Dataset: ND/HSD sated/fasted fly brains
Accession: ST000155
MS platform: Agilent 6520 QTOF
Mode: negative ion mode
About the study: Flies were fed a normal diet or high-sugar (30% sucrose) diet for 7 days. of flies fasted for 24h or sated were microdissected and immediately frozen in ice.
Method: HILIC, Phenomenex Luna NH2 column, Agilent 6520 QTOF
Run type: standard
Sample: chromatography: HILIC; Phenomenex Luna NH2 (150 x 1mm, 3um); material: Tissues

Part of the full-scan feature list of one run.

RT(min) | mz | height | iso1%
21.53 | 311.903 | 1.5e3 | -
21.55 | 156.945 | 3.1e3 | -
21.61 | 214.996 | 2.2e3 | -
21.66 | 802.033 | 3.8e3 | -
21.68 | 309.507 | 2.4e4 | 22
21.68 | 372.971 | 8.9e3 | -
21.68 | 371.975 | 2.1e3 | -
21.68 | 657.975 | 1.6e3 | 31
21.68 | 426.022 | 1.5e3 | -
21.70 | 742.068 | 1.2e5 | 25
21.70 | 154.994 | 8.1e3 | -
21.70 | 764.049 | 4.8e3 | 27
21.70 | 820.044 | 4.6e3 | 39
21.70 | 484.958 | 2.4e3 | -
21.71 | 620.020 | 3.5e4 | 21
21.71 | 294.994 | 1.4e4 | 13
21.71 | 780.024 | 8.8e3 | 31
21.71 | 803.038 | 1.5e3 | 45
21.73 | 191.020 | 2.6e5 | 7
21.73 | 391.032 | 7.9e3 | 14
21.73 | 111.009 | 7.6e3 | 11
21.73 | 147.030 | 4.6e3 | -
21.73 | 502.929 | 3.7e3 | 34
21.73 | 293.997 | 3.5e3 | -
21.73 | 134.047 | 2.7e3 | -
21.73 | 85.031 | 2.2e3 | -
21.73 | 373.971 | 1.9e3 | -
21.75 | 173.007 | 3.4e4 | 9
21.75 | 117.020 | 9.2e3 | 8
21.75 | 129.020 | 9.1e3 | 8
21.75 | 390.035 | 1.7e3 | -
21.75 | 450.947 | 1.6e3 | 33
21.75 | 73.031 | 1.5e3 | -
21.83 | 301.013 | 2.8e3 | -
21.85 | 197.040 | 4.3e4 | -
21.85 | 116.026 | 6.7e3 | -
21.85 | 366.936 | 4.1e3 | 17
21.85 | 444.916 | 3.3e3 | 20
21.85 | 288.960 | 2.3e3 | -
21.85 | 196.036 | 1.5e3 | -
21.86 | 226.942 | 1.7e4 | 7
21.86 | 378.990 | 6.7e3 | 17
21.86 | 370.977 | 2.5e3 | -
21.86 | 377.994 | 2.0e3 | -
21.88 | 304.919 | 2.9e3 | -
21.88 | 222.941 | 2.5e3 | -
21.90 | 270.881 | 2.2e3 | -
21.98 | 184.986 | 3.6e4 | 5
21.98 | 262.963 | 1.4e4 | 10
21.98 | 418.917 | 6.0e3 | -
21.98 | 496.894 | 3.0e3 | 26
21.98 | 244.952 | 2.7e3 | -
22.00 | 340.940 | 1.0e4 | 14
22.00 | 166.975 | 2.6e3 | -
22.00 | 196.978 | 1.6e3 | -
22.01 | 194.906 | 1.7e3 | 21
22.05 | 397.866 | 1.8e3 | -
22.05 | 186.980 | 1.6e3 | -
22.06 | 214.914 | 1.7e3 | -
22.10 | 364.889 | 1.6e3 | -
22.11 | 210.919 | 3.4e3 | -
22.25 | 138.930 | 1.6e3 | -
22.26 | 244.952 | 2.1e4 | -
22.26 | 166.975 | 2.1e4 | -
22.26 | 322.929 | 1.7e4 | 33
22.26 | 226.941 | 1.3e4 | -
22.26 | 78.960 | 8.6e3 | -
22.26 | 400.906 | 7.6e3 | 39
22.26 | 167.978 | 5.0e3 | -
22.26 | 227.944 | 4.1e3 | -
22.26 | 246.950 | 2.1e3 | 18
22.28 | 148.964 | 9.1e3 | -
22.28 | 245.955 | 6.8e3 | -
22.28 | 234.918 | 6.1e3 | -
22.28 | 334.957 | 4.3e3 | -
22.28 | 335.958 | 2.0e3 | -
22.28 | 149.968 | 2.0e3 | -
22.28 | 382.895 | 1.5e3 | 40
22.30 | 156.939 | 1.1e4 | 6
22.30 | 478.883 | 3.6e3 | 44
22.36 | 150.937 | 1.5e3 | -
22.38 | 397.862 | 2.0e3 | -
22.38 | 414.866 | 1.5e3 | -
22.46 | 210.921 | 3.9e3 | -
22.50 | 364.889 | 2.5e3 | -
22.55 | 286.912 | 7.2e3 | -
22.56 | 366.887 | 1.4e3 | -
22.73 | 194.936 | 1.6e3 | -
22.75 | 337.898 | 2.8e3 | -
22.78 | 226.941 | 1.5e3 | -
22.80 | 322.929 | 1.5e3 | 29
22.81 | 448.003 | 3.1e3 | 21
22.81 | 340.940 | 1.5e3 | -
22.83 | 426.022 | 1.6e5 | 13
22.83 | 581.975 | 8.3e3 | 25
22.83 | 291.084 | 4.6e3 | 14
22.83 | 346.055 | 2.1e3 | -
22.85 | 503.998 | 2.8e4 | 19
22.85 | 485.987 | 2.9e3 | 23
22.85 | 414.871 | 2.8e3 | -
22.85 | 343.995 | 2.7e3 | -
22.85 | 398.862 | 2.7e3 | 20
22.85 | 659.952 | 2.5e3 | 29
22.85 | 194.906 | 2.3e3 | -
22.85 | 552.813 | 1.5e3 | -
22.86 | 463.977 | 7.2e3 | 17
22.86 | 234.921 | 4.9e3 | -
22.86 | 312.897 | 3.2e3 | 21
22.95 | 414.866 | 2.4e3 | -
23.23 | 354.855 | 1.7e3 | -
23.25 | 338.988 | 3.1e4 | 8
23.25 | 398.955 | 6.3e3 | 11
23.25 | 345.008 | 4.6e3 | -
23.25 | 339.991 | 2.5e3 | -
23.26 | 376.944 | 3.8e3 | -
23.26 | 458.921 | 2.7e3 | 21
23.26 | 343.999 | 2.0e3 | -
23.26 | 360.972 | 1.5e3 | -
23.26 | 552.818 | 1.4e3 | -
23.28 | 294.889 | 3.9e3 | -
23.28 | 343.995 | 2.0e3 | -
23.28 | 594.776 | 1.4e3 | -
23.30 | 208.934 | 5.0e3 | -
23.30 | 272.879 | 1.4e3 | -
23.45 | 114.927 | 1.5e3 | -
23.50 | 210.921 | 4.5e3 | -
23.51 | 194.937 | 1.6e3 | -
23.53 | 286.912 | 6.8e3 | -
23.53 | 288.910 | 3.5e3 | -
23.53 | 337.901 | 2.4e3 | -
23.55 | 214.914 | 2.3e3 | -
23.55 | 196.904 | 1.6e3 | -
23.63 | 364.889 | 2.5e3 | 28
23.65 | 186.974 | 2.1e3 | -
23.73 | 424.562 | 1.9e3 | 43
23.78 | 354.856 | 1.5e3 | -
23.85 | 388.048 | 1.7e3 | -
23.91 | 552.814 | 2.0e3 | -
23.93 | 458.829 | 1.4e3 | -
23.93 | 395.548 | 1.4e3 | -
23.95 | 479.972 | 5.1e3 | -
23.95 | 312.896 | 4.1e3 | -
23.95 | 335.902 | 3.8e3 | -
23.95 | 330.902 | 1.9e3 | -
23.95 | 777.110 | 1.6e3 | -
23.95 | 184.985 | 1.4e3 | -
23.96 | 474.842 | 1.2e4 | 38
23.96 | 397.865 | 4.5e3 | -
23.96 | 372.865 | 2.8e3 | -
23.96 | 338.896 | 2.8e3 | 21
23.96 | 744.083 | 2.7e3 | 37
23.96 | 388.544 | 2.6e3 | 39
23.96 | 362.050 | 2.1e3 | -
23.96 | 413.826 | 1.8e3 | -
23.98 | 291.084 | 5.8e3 | 13
23.98 | 521.986 | 3.5e3 | 20
23.98 | 457.832 | 1.7e3 | -
24.00 | 442.017 | 8.7e4 | 13
24.00 | 519.994 | 1.8e4 | -
24.00 | 387.551 | 1.1e4 | 29
24.00 | 597.970 | 6.8e3 | 26
24.00 | 776.108 | 5.0e3 | -
24.00 | 473.845 | 3.3e3 | -
24.00 | 675.948 | 2.2e3 | -
24.00 | 406.532 | 1.8e3 | -
24.00 | 453.537 | 1.6e3 | 44
24.01 | 521.010 | 4.9e3 | -
24.01 | 464.000 | 2.4e3 | -
24.01 | 272.953 | 1.6e3 | -
24.03 | 550.506 | 4.2e3 | 38
24.03 | 501.985 | 2.4e3 | -
24.03 | 336.028 | 1.8e3 | 38
24.05 | 472.529 | 9.8e3 | 36
24.05 | 502.513 | 4.3e3 | -
24.05 | 423.035 | 2.8e3 | 73
24.05 | 559.511 | 2.0e3 | 59
24.05 | 1006.027 | 1.8e3 | 45
24.06 | 808.118 | 1.5e5 | 28
24.06 | 433.539 | 1.7e4 | 35
24.06 | 832.065 | 1.2e4 | 35
24.06 | 511.518 | 1.2e4 | 53
24.06 | 850.074 | 1.0e4 | 36
24.06 | 846.074 | 8.8e3 | 28
24.06 | 529.528 | 4.9e3 | 42
24.06 | 490.538 | 4.5e3 | 46
24.06 | 414.546 | 4.5e3 | 37
24.06 | 928.052 | 4.2e3 | 39
24.06 | 541.501 | 4.1e3 | 54
24.06 | 910.040 | 3.8e3 | 42
24.06 | 728.151 | 2.7e3 | 34
24.06 | 509.516 | 2.0e3 | 44
24.06 | 578.816 | 1.9e3 | -
24.06 | 408.016 | 1.9e3 | -
24.06 | 518.849 | 1.7e3 | 46
24.06 | 390.868 | 1.4e3 | -
24.08 | 403.556 | 1.6e5 | 29
24.08 | 830.099 | 5.0e3 | 28
24.08 | 456.832 | 4.8e3 | -
24.08 | 476.839 | 3.9e3 | -
24.08 | 398.863 | 3.7e3 | 27
